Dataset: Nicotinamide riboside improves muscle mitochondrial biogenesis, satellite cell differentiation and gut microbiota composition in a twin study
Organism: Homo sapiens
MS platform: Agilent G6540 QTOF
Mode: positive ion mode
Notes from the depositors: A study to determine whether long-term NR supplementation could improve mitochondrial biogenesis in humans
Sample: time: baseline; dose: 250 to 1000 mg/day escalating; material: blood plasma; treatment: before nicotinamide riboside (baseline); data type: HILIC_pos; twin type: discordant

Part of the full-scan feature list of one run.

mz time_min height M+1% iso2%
372.347 0.36 4.6e2 - -
59.060 0.38 6.6e2 - -
152.117 0.38 5.2e2 - -
169.133 0.39 4.3e2 - -
313.329 0.39 3.9e2 - -
128.107 0.40 4.8e2 - -
501.395 0.43 2.3e3 - -
577.336 0.43 1.9e3 - -
529.427 0.43 1.4e3 - -
409.370 0.45 1.7e3 - -
660.367 0.45 1.5e3 - -
602.434 0.45 1.1e3 - -
334.310 0.46 2.2e3 - -
589.447 0.46 2.1e3 - -
618.478 0.46 2.1e3 - -
446.246 0.46 1.9e3 - -
315.254 0.46 1.6e3 - -
612.329 0.46 1.5e3 - -
616.461 0.46 1.4e3 - -
301.216 0.46 1.4e3 - -
378.326 0.46 1.2e3 - -
277.214 0.47 2.3e3 - -
497.422 0.47 1.8e3 - -
443.350 0.47 1.7e3 - -
600.320 0.47 1.7e3 - -
349.202 0.47 1.6e3 - -
319.286 0.47 1.4e3 - -
317.209 0.47 1.2e3 - -
345.203 0.47 1.1e3 - -
672.526 0.48 2.0e3 - -
115.054 0.48 1.7e3 - -
59.049 0.48 1.7e3 - -
396.350 0.48 1.6e3 - -
150.127 0.48 1.6e3 - -
700.366 0.48 1.4e3 - -
702.533 0.48 9.4e2 - -
764.406 0.49 2.2e3 - -
311.222 0.49 2.1e3 - -
732.546 0.49 1.9e3 - -
378.213 0.50 1.7e3 - -
